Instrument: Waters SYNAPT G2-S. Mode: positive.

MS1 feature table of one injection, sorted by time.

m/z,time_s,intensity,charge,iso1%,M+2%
99.962,808,2.6e2,-,-,-
313.274,808,2.5e2,-,-,-
703.526,808,2.4e2,-,-,-
301.075,808,5.4e2,-,-,-
884.692,808,3.3e2,-,-,-
571.444,808,2.8e2,-,-,-
194.112,808,2.5e2,-,-,-
747.583,809,5.0e2,-,-,-
585.370,809,4.1e2,-,-,-
569.394,809,3.8e2,-,-,-
114.084,809,2.9e2,-,-,-
761.594,809,5.9e2,-,-,-
665.479,809,5.7e2,-,-,-
171.143,809,4.7e2,-,-,-
467.235,809,2.9e2,-,-,-
233.068,809,2.5e2,-,-,-
524.464,810,5.6e2,-,-,-
297.217,810,5.0e2,-,-,-
619.405,810,4.0e2,-,-,-
453.794,810,3.7e2,-,-,-
702.560,810,3.5e2,-,-,-
391.287,810,3.4e2,-,-,-
293.108,810,2.7e2,-,-,-
666.668,810,2.7e2,-,-,-
615.470,810,2.4e2,-,-,-
535.263,811,4.3e2,-,-,-
746.570,811,3.8e2,-,-,-
281.050,811,3.5e2,-,-,-
135.072,811,3.0e2,-,-,-
437.294,811,2.8e2,-,-,-
464.410,811,2.7e2,-,-,-
443.341,811,2.7e2,-,-,-
658.526,811,5.6e2,-,-,-
593.362,811,4.5e2,-,-,-
703.568,811,4.4e2,-,-,-
146.974,811,4.3e2,-,-,-
255.229,811,3.4e2,-,-,-
271.091,811,3.4e2,-,-,-
705.552,811,2.9e2,-,-,-
561.244,811,2.8e2,-,-,-
297.238,811,2.8e2,-,-,-
702.523,811,2.6e2,-,-,-
577.220,811,2.5e2,-,-,-
572.428,811,2.5e2,-,-,-
123.060,811,6.4e2,-,-,-
173.076,811,6.1e2,-,-,-
551.520,811,4.5e2,-,-,-
356.289,811,4.3e2,-,-,-
734.564,811,3.5e2,-,-,-
429.096,811,3.5e2,-,-,-
689.556,811,3.4e2,-,-,-
152.095,811,3.3e2,-,-,-
607.381,811,3.0e2,-,-,-
692.516,811,3.0e2,-,-,-
113.064,811,2.8e2,-,-,-
115.957,811,2.4e2,-,-,-
215.123,812,4.2e2,-,-,-
903.757,812,3.8e2,-,-,-
752.614,812,3.6e2,-,-,-
457.337,812,2.8e2,-,-,-
691.535,812,2.5e2,-,-,-
250.177,812,2.4e2,-,-,-
441.360,813,4.0e2,-,-,-
117.062,813,3.5e2,-,-,-
485.391,813,3.2e2,-,-,-
577.386,813,3.1e2,-,-,-
535.351,813,3.9e2,-,-,-
762.600,813,3.8e2,-,-,-
399.254,813,3.0e2,-,-,-
790.631,813,2.6e2,-,-,-
113.052,813,2.5e2,-,-,-
425.292,814,5.6e2,-,-,-
150.080,814,4.8e2,-,-,-
614.503,814,4.7e2,-,-,-
214.248,814,4.7e2,-,-,-
354.286,814,3.5e2,-,-,-
220.117,814,2.8e2,-,-,-
703.439,814,2.7e2,-,-,-
864.732,815,6.2e2,-,-,-
171.132,815,5.7e2,-,-,-
285.093,815,5.2e2,-,-,-
903.764,815,3.5e2,-,-,-
375.350,815,3.4e2,-,-,-
657.363,815,3.2e2,-,-,-
397.274,815,3.1e2,-,-,-
271.105,815,3.1e2,-,-,-
139.080,815,2.5e2,-,-,-
740.663,815,2.4e2,-,-,-
796.647,815,4.4e2,-,-,-
214.104,815,4.2e2,-,-,-
479.282,815,3.8e2,-,-,-
138.059,815,3.8e2,-,-,-
570.478,815,3.6e2,-,-,-
721.528,815,2.9e2,-,-,-
455.346,815,2.8e2,-,-,-
169.139,817,6.2e2,-,-,-
123.085,817,6.1e2,-,-,-
191.123,817,5.9e2,-,-,-
233.147,817,5.8e2,-,-,-
664.559,817,5.4e2,-,-,-
81.037,817,5.0e2,-,-,-
218.135,817,4.6e2,-,-,-
256.128,817,4.5e2,-,-,-
243.132,817,4.4e2,-,-,-
861.603,817,4.2e2,-,-,-
125.064,817,4.2e2,-,-,-
397.332,817,4.0e2,-,-,-
128.111,817,4.0e2,-,-,-
203.124,817,3.9e2,-,-,-
196.151,817,3.8e2,-,-,-
178.129,817,3.7e2,-,-,-
135.085,817,3.4e2,-,-,-
551.344,817,3.3e2,-,-,-
68.042,817,2.9e2,-,-,-
162.072,817,2.6e2,-,-,-
113.100,817,2.5e2,-,-,-
902.726,818,6.3e2,-,-,-
200.088,818,5.9e2,-,-,-
165.071,818,5.9e2,-,-,-
187.092,818,5.0e2,-,-,-
146.065,818,4.8e2,-,-,-
362.306,818,4.7e2,-,-,-
167.087,818,4.6e2,-,-,-
208.151,818,4.4e2,-,-,-
551.646,818,3.7e2,-,-,-
752.101,818,3.1e2,-,-,-
353.305,818,2.7e2,-,-,-
205.103,818,2.7e2,-,-,-
351.101,818,2.5e2,-,-,-
722.577,818,2.5e2,-,-,-
823.348,818,6.0e2,-,-,-
162.082,818,2.9e2,-,-,-
700.588,818,2.5e2,-,-,-
413.310,818,2.5e2,-,-,-
884.707,819,2.8e2,-,-,-
483.377,819,2.7e2,-,-,-
229.140,819,2.7e2,-,-,-
465.387,819,2.7e2,-,-,-
459.285,819,2.5e2,-,-,-
218.149,819,5.2e2,-,-,-
113.063,819,4.4e2,-,-,-
70.057,819,3.9e2,-,-,-
250.173,819,3.8e2,-,-,-
123.048,819,2.6e2,-,-,-
592.147,819,2.6e2,-,-,-
731.546,819,2.6e2,-,-,-
484.261,819,2.6e2,-,-,-
425.330,819,2.5e2,-,-,-
576.121,819,2.5e2,-,-,-
421.357,821,5.5e2,-,-,-
457.299,821,5.2e2,-,-,-
225.108,821,3.2e2,-,-,-
177.071,821,2.6e2,-,-,-
537.179,821,2.6e2,-,-,-
399.313,821,4.9e2,-,-,-
427.287,821,3.6e2,-,-,-
338.340,821,3.2e2,-,-,-
186.072,821,2.7e2,-,-,-
377.329,822,6.1e2,-,-,-
842.676,822,5.8e2,-,-,-
677.495,822,4.0e2,-,-,-
191.088,822,3.4e2,-,-,-
702.524,822,2.9e2,-,-,-
85.068,822,2.9e2,-,-,-
538.176,822,2.8e2,-,-,-
841.665,822,6.3e2,-,-,-
245.148,822,4.6e2,-,-,-
593.356,822,4.2e2,-,-,-
495.279,822,4.0e2,-,-,-
719.564,822,3.6e2,-,-,-
150.060,822,3.4e2,-,-,-
160.080,822,3.2e2,-,-,-
258.144,822,3.2e2,-,-,-
577.220,822,2.7e2,-,-,-
326.215,823,5.4e2,-,-,-
467.380,823,5.3e2,-,-,-
677.460,823,5.0e2,1,53,-
885.753,823,5.0e2,1,63,-
865.731,823,4.4e2,-,-,-
393.306,823,4.0e2,-,-,-
656.561,823,3.5e2,-,-,-
535.260,823,2.9e2,-,-,-
265.251,823,2.9e2,-,-,-
719.462,823,2.5e2,-,-,-
757.423,823,2.5e2,-,-,-
158.148,823,2.4e2,-,-,-
678.499,823,4.4e2,-,-,-
419.321,823,4.0e2,-,-,-
537.499,823,3.7e2,-,-,-
721.515,823,3.4e2,-,-,-
251.042,823,3.2e2,-,-,-
272.158,823,3.0e2,-,-,-
511.409,823,3.0e2,-,-,-
327.202,823,3.0e2,-,-,-
818.391,823,2.9e2,-,-,-
435.206,823,2.8e2,-,-,-
443.339,823,2.8e2,-,-,-
93.037,823,2.6e2,-,-,-
185.076,823,2.6e2,-,-,-
201.108,823,2.4e2,-,-,-
182.957,824,3.4e2,-,-,-
551.645,824,3.1e2,-,-,-
113.100,824,3.0e2,-,-,-
476.313,824,2.8e2,-,-,-
395.172,824,2.6e2,-,-,-
664.529,824,4.4e2,-,-,-
192.083,824,3.9e2,-,-,-
597.103,824,2.9e2,-,-,-
177.122,824,2.8e2,-,-,-
608.406,824,2.7e2,-,-,-
247.239,824,2.6e2,-,-,-
402.366,824,2.6e2,-,-,-
120.048,825,5.3e2,-,-,-
458.282,825,5.0e2,-,-,-
824.353,825,3.6e2,-,-,-
717.587,825,3.0e2,-,-,-
453.219,825,2.6e2,-,-,-
167.124,825,6.0e2,-,-,-
235.165,825,4.7e2,-,-,-
181.105,825,4.1e2,-,-,-
205.104,825,3.7e2,-,-,-
128.111,825,3.5e2,-,-,-
787.614,825,3.2e2,-,-,-
523.349,825,2.9e2,-,-,-
212.088,825,2.7e2,-,-,-
396.213,825,2.6e2,-,-,-
591.233,825,2.4e2,-,-,-
203.100,825,4.1e2,-,-,-
670.581,825,3.8e2,-,-,-
150.081,825,3.7e2,-,-,-
220.151,825,3.6e2,-,-,-
734.570,825,3.2e2,-,-,-
126.059,825,3.1e2,-,-,-
949.776,825,3.1e2,-,-,-
746.557,825,2.8e2,-,-,-
731.599,825,2.4e2,-,-,-
175.127,825,2.4e2,-,-,-
439.325,826,4.5e2,-,-,-
192.154,826,4.4e2,-,-,-
467.287,826,4.0e2,-,-,-
125.084,826,3.9e2,-,-,-
658.494,826,3.8e2,-,-,-
113.064,826,3.8e2,-,-,-
880.794,826,3.8e2,-,-,-
137.101,826,3.6e2,-,-,-
136.068,826,3.0e2,-,-,-
205.117,826,2.6e2,-,-,-
523.484,826,5.3e2,-,-,-
98.064,826,5.3e2,-,-,-
761.602,826,4.3e2,-,-,-
311.294,826,4.0e2,-,-,-
146.065,826,3.9e2,-,-,-
522.610,826,3.5e2,-,-,-
884.703,826,3.4e2,-,-,-
702.522,826,3.2e2,-,-,-
283.076,826,2.6e2,-,-,-
539.927,826,2.6e2,-,-,-
668.641,826,2.5e2,-,-,-
698.614,826,2.4e2,-,-,-
484.264,826,4.5e2,-,-,-
379.322,826,4.1e2,-,-,-
208.151,826,3.9e2,-,-,-
703.532,826,3.9e2,-,-,-
459.279,826,3.8e2,-,-,-
722.567,826,3.7e2,-,-,-
717.538,826,3.6e2,-,-,-
220.115,826,3.6e2,-,-,-
429.095,826,3.5e2,-,-,-
133.069,826,3.4e2,-,-,-
469.338,826,3.1e2,-,-,-
752.595,826,2.9e2,-,-,-
126.953,826,2.6e2,-,-,-
401.367,826,2.4e2,-,-,-
691.509,827,5.0e2,-,-,-
218.099,827,2.5e2,-,-,-
451.181,827,5.1e2,-,-,-
537.177,827,4.2e2,-,-,-
661.486,827,4.1e2,-,-,-
397.273,827,4.1e2,-,-,-
135.073,827,3.8e2,-,-,-
469.361,827,3.2e2,-,-,-
723.080,827,3.1e2,-,-,-
844.641,827,3.1e2,-,-,-
483.378,827,2.8e2,-,-,-
194.113,827,2.8e2,-,-,-
383.145,828,5.6e2,-,-,-
285.094,828,3.3e2,-,-,-
147.073,828,3.0e2,-,-,-
154.111,828,2.9e2,-,-,-
354.288,828,2.7e2,-,-,-
490.223,828,2.6e2,-,-,-
332.333,828,2.4e2,-,-,-
297.217,828,5.4e2,-,-,-
281.050,828,4.7e2,-,-,-
150.060,828,3.9e2,-,-,-
295.201,828,3.6e2,-,-,-
886.755,828,3.4e2,-,-,-
159.060,828,3.3e2,-,-,-
355.286,828,3.3e2,-,-,-
735.536,828,3.1e2,-,-,-
751.501,828,3.0e2,-,-,-
703.573,828,3.0e2,-,-,-
213.108,828,2.8e2,-,-,-
548.438,828,5.2e2,2,76,-
733.554,828,5.1e2,-,-,-
363.313,828,4.5e2,-,-,-
707.504,828,3.4e2,-,-,-
293.110,828,3.1e2,-,-,-
467.383,828,2.9e2,-,-,-
535.259,828,2.6e2,-,-,-
538.178,829,3.4e2,-,-,-
350.260,829,3.0e2,-,-,-
93.037,829,2.9e2,-,-,-
411.315,829,2.9e2,-,-,-
613.076,829,2.6e2,-,-,-
599.462,829,2.5e2,-,-,-
721.520,829,2.3e2,-,-,-
230.135,831,3.4e2,-,-,-
656.553,831,3.2e2,-,-,-
154.127,831,3.1e2,-,-,-
689.549,831,2.9e2,-,-,-
162.083,831,2.8e2,-,-,-
162.072,831,2.7e2,-,-,-
216.120,832,5.5e2,-,-,-
701.438,832,4.7e2,-,-,-
154.091,832,4.1e2,-,-,-
221.148,832,3.4e2,-,-,-
156.106,832,2.9e2,-,-,-
205.103,832,2.6e2,-,-,-
765.525,832,2.4e2,-,-,-
123.068,833,3.2e2,-,-,-
182.956,833,2.9e2,-,-,-
800.605,833,2.9e2,-,-,-
745.561,833,2.6e2,-,-,-
312.326,833,2.5e2,-,-,-
435.206,833,2.4e2,-,-,-
677.490,834,3.3e2,-,-,-
506.196,834,3.3e2,-,-,-
205.117,834,3.2e2,-,-,-
279.156,834,2.9e2,-,-,-
686.466,834,2.9e2,-,-,-
458.282,834,2.7e2,-,-,-
684.230,834,2.5e2,-,-,-
399.332,834,5.2e2,-,-,-
539.926,834,3.4e2,-,-,-
597.099,834,3.3e2,-,-,-
255.132,834,3.1e2,-,-,-
721.531,834,2.7e2,-,-,-
218.097,834,2.6e2,-,-,-
864.738,835,3.7e2,-,-,-
129.048,836,5.0e2,-,-,-
757.578,836,3.5e2,-,-,-
523.484,836,3.0e2,-,-,-
948.787,836,2.9e2,-,-,-
551.369,836,2.6e2,-,-,-
886.755,836,2.5e2,-,-,-
751.599,836,3.6e2,-,-,-
68.042,836,3.0e2,-,-,-
949.777,836,2.9e2,-,-,-
551.344,836,2.8e2,-,-,-
373.190,836,2.8e2,-,-,-
242.111,836,2.7e2,-,-,-
460.201,836,2.5e2,-,-,-
675.539,836,3.6e2,-,-,-
206.099,836,3.4e2,-,-,-
612.522,836,3.3e2,-,-,-
592.145,836,3.2e2,-,-,-
259.186,836,3.1e2,-,-,-
903.730,836,2.9e2,-,-,-
204.085,836,2.6e2,-,-,-
864.731,837,5.5e2,-,-,-
756.574,837,5.4e2,-,-,-
250.175,837,4.1e2,-,-,-
678.465,837,3.2e2,-,-,-
775.612,837,2.6e2,-,-,-
822.681,837,2.6e2,-,-,-
664.530,837,2.5e2,-,-,-
139.080,837,3.2e2,-,-,-
824.348,837,2.7e2,-,-,-
597.103,838,3.2e2,-,-,-
119.053,838,3.0e2,-,-,-
903.748,838,2.9e2,1,80,-
411.315,838,2.9e2,-,-,-
225.108,838,2.8e2,-,-,-
522.609,838,2.4e2,-,-,-
236.164,838,5.7e2,-,-,-
537.501,838,4.7e2,-,-,-
273.165,838,3.8e2,-,-,-
469.361,838,3.3e2,-,-,-
245.111,838,3.2e2,-,-,-
789.624,838,3.0e2,-,-,-
136.067,838,3.0e2,-,-,-
169.103,838,2.9e2,-,-,-
110.075,838,2.8e2,-,-,-
126.953,838,2.7e2,-,-,-
481.324,838,2.5e2,-,-,-
706.529,839,4.2e2,-,-,-
818.393,839,3.5e2,-,-,-
977.836,839,2.4e2,-,-,-
441.328,839,6.2e2,-,-,-
